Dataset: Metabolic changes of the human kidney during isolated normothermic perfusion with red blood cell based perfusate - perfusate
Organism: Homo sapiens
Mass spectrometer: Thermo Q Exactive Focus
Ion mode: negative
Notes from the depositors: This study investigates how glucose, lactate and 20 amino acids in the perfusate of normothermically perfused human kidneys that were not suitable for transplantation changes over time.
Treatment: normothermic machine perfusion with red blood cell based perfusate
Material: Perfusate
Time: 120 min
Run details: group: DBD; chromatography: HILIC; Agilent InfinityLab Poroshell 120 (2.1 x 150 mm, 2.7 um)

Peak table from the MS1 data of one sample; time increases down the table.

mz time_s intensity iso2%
119.000 534 3.4e4 -
140.986 534 8.8e4 -
201.113 534 4.6e4 -
158.061 535 5.9e4 -
125.900 535 3.5e4 -
136.863 536 2.8e5 -
287.081 536 8.7e4 -
140.986 536 8.1e4 -
144.045 536 4.2e4 -
214.047 537 5.0e4 -
137.035 537 7.7e4 -
123.027 537 4.2e4 -
171.077 538 4.4e4 -
129.038 538 3.1e4 -
178.072 538 4.5e4 -
162.077 539 3.4e4 -
177.096 540 7.5e4 -
173.056 541 1.4e5 -
364.055 541 3.2e4 -
125.900 543 3.1e4 -
154.965 544 2.4e5 -
287.081 544 8.9e4 -
306.130 544 6.0e4 -
214.021 545 5.7e4 -
244.031 545 4.7e4 -
230.047 546 5.1e4 -
339.093 546 8.9e4 -
431.140 548 3.1e4 -
434.115 548 3.4e4 -
176.983 552 7.8e4 -
243.135 553 7.6e4 -
834.886 553 7.5e4 -
140.986 554 1.0e5 -
167.021 555 5.0e4 -
399.114 555 4.8e4 -
375.069 556 4.1e4 -
402.088 557 1.3e5 -
119.070 557 3.7e4 -
185.056 559 2.4e5 -
292.115 559 1.5e5 -
119.001 564 3.6e4 -
247.050 564 1.7e5 -
140.986 567 9.5e4 -
119.070 567 4.0e4 -
202.048 568 8.7e4 -
468.155 568 3.4e4 -
248.053 568 3.1e4 -
163.040 568 4.4e4 -
212.060 568 4.0e4 -
198.074 568 1.2e5 -
276.054 568 8.0e4 -
209.041 568 5.4e4 -
238.025 568 3.6e4 -
383.122 569 7.4e4 -
218.103 569 3.5e4 -
220.971 569 6.5e4 -
262.069 570 1.8e5 -
131.037 570 8.6e4 -
467.152 571 1.6e5 -
265.044 571 1.2e5 -
489.134 571 3.8e4 -
403.157 571 3.7e4 -
225.051 571 3.8e4 -
119.070 572 3.4e4 -
126.003 572 3.7e4 -
208.985 573 1.4e5 -
140.986 573 8.6e4 -
135.030 573 3.3e4 -
140.986 575 8.4e4 -
118.999 575 4.1e4 -
225.015 575 4.5e4 -
135.030 575 3.3e4 -
180.030 575 3.6e4 -
187.097 577 2.7e5 -
135.030 578 4.0e4 -
210.044 580 3.3e4 -
332.083 581 2.1e5 -
287.081 581 8.3e4 -
119.000 581 4.4e4 -
196.059 581 1.1e5 -
91.003 581 4.8e4 -
96.986 582 4.6e4 -
140.986 582 9.7e4 -
135.029 583 6.9e4 -
131.010 583 3.1e4 -
141.062 585 3.0e4 -
173.056 586 5.1e4 -
231.023 586 2.8e5 -
119.947 586 3.7e4 -
346.992 587 1.6e5 -
232.979 587 6.8e4 -
140.986 587 8.0e4 -
135.030 588 1.2e5 -
224.096 588 6.8e4 -
101.981 588 4.7e4 -
213.012 588 4.1e4 -
119.070 588 3.9e4 -
141.062 588 3.1e4 -
140.973 590 3.1e4 -
119.001 591 4.3e4 -
154.947 591 4.0e4 -
157.976 591 3.9e4 -
144.975 592 3.9e4 -
140.986 592 7.6e4 -
173.957 593 3.5e4 -
96.986 593 4.7e4 -
140.971 594 3.4e4 -
181.009 595 8.6e4 -
450.084 595 5.4e4 -
143.991 595 4.4e4 -
158.989 596 3.7e4 -
180.077 596 3.1e4 -
116.035 597 6.9e4 -
140.972 597 3.5e4 -
223.020 598 1.5e5 -
145.098 598 1.4e5 -
143.021 598 1.2e5 -
140.986 598 6.1e4 -
368.081 600 1.7e5 -
236.971 600 1.4e5 -
189.997 600 4.2e4 -
217.003 600 1.2e5 -
135.030 601 2.3e5 -
428.102 601 1.4e5 -
102.056 601 3.0e4 -
187.072 601 1.5e5 -
140.986 604 4.9e4 -
235.973 604 2.6e5 -
287.081 604 8.1e4 -
122.033 604 3.1e4 -
298.039 608 3.7e4 -
217.029 608 1.1e5 -
225.061 609 3.9e4 -
119.070 609 3.7e4 -
201.025 610 7.7e4 -
278.981 610 4.4e4 -
140.986 610 4.9e4 -
122.032 610 3.4e4 -
283.029 612 3.1e4 -
123.988 612 7.3e4 -
326.109 612 3.4e4 -
91.031 613 8.0e4 -
555.153 613 6.5e4 -
187.097 613 1.2e5 -
171.066 615 1.8e5 -
119.000 615 4.6e4 -
91.031 616 6.8e4 -
157.061 618 4.7e4 -
154.965 618 2.9e5 -
90.047 618 1.1e5 -
158.046 618 1.4e5 -
119.070 620 4.2e4 -
90.047 620 1.9e5 -
91.031 620 6.6e4 -
370.060 622 8.5e4 -
308.060 622 5.1e4 -
404.104 623 9.3e4 -
119.000 623 4.6e4 -
122.033 623 4.1e4 -
151.040 623 3.9e4 -
177.077 623 3.5e4 -
127.076 623 3.3e4 -
392.042 623 3.4e4 -
172.061 623 3.4e4 -
91.031 623 7.4e4 -
173.053 624 1.0e5 -
132.923 624 8.7e4 -
298.114 624 7.7e4 -
130.051 624 6.2e4 -
96.986 624 4.5e4 -
160.081 624 4.1e4 -
149.045 624 7.0e4 -
187.965 624 7.0e4 -
201.113 624 4.7e4 -
377.134 624 3.8e4 -
308.098 624 3.6e4 -
190.975 625 4.1e4 -
248.989 625 3.0e4 -
191.056 625 8.2e4 -
184.028 626 7.0e4 -
119.069 626 4.7e4 -
116.921 626 4.4e4 -
378.136 626 5.9e4 -
122.033 626 5.2e4 -
304.078 626 7.8e4 -
144.030 626 7.3e4 -
214.039 626 6.5e4 -
202.033 626 4.2e4 -
208.934 626 3.5e4 -
170.043 627 1.8e5 -
375.126 627 9.4e4 -
259.091 627 1.2e5 -
200.054 627 1.1e5 -
187.038 627 4.1e4 -
182.068 627 3.6e4 -
186.077 627 1.1e5 -
181.014 627 3.1e4 -
369.083 627 3.0e4 -
85.029 628 1.2e5 -
151.026 628 2.3e5 -
158.046 628 1.7e5 -
143.915 628 3.7e4 -
160.061 629 7.8e4 -
123.027 629 6.0e4 -
217.976 629 4.9e4 -
72.009 629 3.3e4 -
199.055 629 3.2e4 -
201.040 629 3.1e4 -
304.052 629 1.3e5 -
292.016 629 7.1e4 -
405.136 629 6.5e4 -
173.093 629 4.9e4 -
615.174 629 4.1e4 -
196.045 629 3.7e4 -
119.070 630 4.2e4 -
157.050 630 1.7e5 -
217.108 631 6.1e4 -
301.061 631 5.5e4 -
140.986 631 4.6e4 -
271.102 633 9.2e4 -
91.031 634 6.0e4 -
143.035 636 7.0e4 -
119.000 636 4.5e4 -
152.002 636 3.5e4 -
152.044 636 1.2e5 -
212.065 636 1.1e5 -
215.039 636 1.0e5 -
283.113 636 1.0e5 -
439.129 636 3.3e4 -
417.148 637 1.6e5 -
328.016 637 6.1e4 -
122.032 638 4.7e4 -
289.995 638 3.5e4 -
91.031 639 6.2e4 -
153.032 639 3.2e4 -
152.986 640 6.1e4 -
237.949 642 4.1e4 -
203.056 642 1.2e5 -
173.045 642 7.0e4 -
189.013 642 4.7e4 -
353.148 642 4.0e4 -
132.030 643 5.0e4 -
142.979 644 5.3e4 -
230.039 644 7.0e4 -
122.033 644 4.7e4 -
188.101 644 4.6e4 -
103.031 644 4.3e4 -
278.000 644 4.2e4 -
272.086 644 3.7e4 -
201.077 644 3.7e4 -
216.023 644 3.5e4 -
149.027 645 7.7e4 -
159.030 645 5.8e4 -
233.103 645 4.6e4 -
200.023 645 3.0e4 -
148.024 645 2.1e5 -
106.042 645 1.4e5 -
319.026 645 4.2e4 -
101.024 646 2.7e5 -
102.028 646 6.2e4 -
331.063 646 5.7e4 -
150.031 646 3.1e4 -
416.144 646 8.3e4 -
189.076 646 7.0e4 -
290.037 646 6.5e4 -
119.070 646 4.4e4 -
250.104 646 4.0e4 -
112.040 646 3.9e4 -
157.014 646 3.4e4 -
74.025 647 2.6e5 -
235.953 647 1.4e5 -
208.057 647 6.0e4 -
263.113 647 5.8e4 -
413.170 647 4.8e4 -
203.092 647 4.1e4 -
203.960 647 4.1e4 -
217.071 647 4.0e4 -
231.087 647 3.1e4 -
249.986 647 3.1e4 -
281.027 647 8.6e4 -
190.018 647 6.5e4 -
122.032 647 4.2e4 -
127.051 647 2.3e5 -
175.024 647 1.6e5 -
205.071 647 6.9e4 -
200.997 647 3.1e4 -
267.011 648 1.2e5 -
148.072 648 9.0e4 -
202.072 648 8.6e4 -
202.012 648 7.1e4 -
218.067 648 6.6e4 -
175.016 648 6.0e4 -
292.115 648 5.6e4 -
284.919 648 5.6e4 -
167.043 648 4.9e4 -
244.987 648 4.4e4 -
219.087 648 3.9e4 -
203.067 648 3.8e4 -
190.035 648 3.5e4 -
249.098 648 3.4e4 -
221.077 648 3.1e4 -
205.035 648 2.5e5 -
138.970 648 1.8e5 -
160.025 648 1.2e5 -
299.024 648 6.3e4 -
187.024 648 5.7e4 -
202.945 648 3.7e4 -
234.044 648 3.5e4 -
247.039 648 3.2e4 -
189.040 648 8.7e4 -
315.041 648 7.6e4 -
389.037 648 3.9e4 -
157.986 648 3.0e4 -
240.000 649 2.7e5 12
232.046 649 2.3e5 -
139.016 649 2.2e5 -
106.042 649 2.1e5 -
551.090 649 1.1e5 -
202.035 649 8.8e4 -
432.147 649 8.2e4 -
161.009 649 8.1e4 -
168.980 649 7.8e4 -
460.080 649 7.4e4 -
114.019 649 5.8e4 -
201.071 649 4.6e4 -
195.992 649 4.0e4 -
172.967 649 3.7e4 -
550.094 649 3.4e4 -
307.139 649 3.0e4 -
461.077 649 2.7e5 -
182.997 649 1.3e5 -
238.941 649 1.2e5 -
186.038 649 7.0e4 -
227.065 649 5.6e4 -
418.131 649 3.7e4 -
355.088 649 3.5e4 -
204.051 649 3.4e4 -
149.075 649 3.3e4 -
176.019 649 3.2e4 -
147.068 650 2.5e5 -
207.014 650 1.4e5 -
391.120 651 1.4e5 -
533.009 651 8.6e4 -
497.127 651 8.0e4 -
401.129 651 5.7e4 -
420.099 651 5.2e4 -
158.009 651 4.4e4 -
455.034 651 3.9e4 -
561.147 651 2.4e5 -
148.052 651 1.9e5 -
453.101 651 1.6e5 -
458.031 651 1.3e5 -
553.161 651 7.1e4 -
560.151 651 6.2e4 -
146.059 651 3.7e4 -
341.109 651 3.7e4 -
107.045 652 1.5e5 -
481.083 652 5.2e4 -
384.098 652 3.3e4 -
223.046 652 3.0e4 -
91.031 652 6.6e4 -
119.000 652 5.2e4 -
173.071 652 4.6e4 -
646.188 652 3.5e4 -
122.032 652 3.5e4 -
360.110 652 1.1e5 -
737.194 652 7.2e4 -
543.105 652 3.9e4 -
459.031 652 3.8e4 -
722.201 653 1.8e5 -
385.095 653 1.2e5 -
379.085 653 1.1e5 -
531.011 653 1.0e5 -
113.035 653 7.9e4 -
487.062 653 4.2e4 -
140.986 653 4.0e4 -
439.106 653 2.5e5 -
533.067 653 5.6e4 -
150.059 653 4.8e4 -
75.008 653 3.0e4 -
125.900 654 3.8e4 -
146.082 655 6.5e4 -
357.283 655 5.7e4 -
440.109 655 4.1e4 -
96.960 655 2.0e5 -
175.013 655 1.1e5 -
91.031 655 6.3e4 -
140.986 655 4.0e4 -
125.900 655 3.2e4 -
150.059 657 7.3e4 -
258.005 657 3.1e4 -
112.937 657 1.4e5 -
369.982 657 1.4e5 -
173.071 657 5.1e4 -
706.110 657 2.7e5 -
471.048 657 1.4e5 -
697.007 657 7.2e4 -
636.084 657 5.5e4 -
317.039 657 5.5e4 -
187.061 657 4.1e4 -
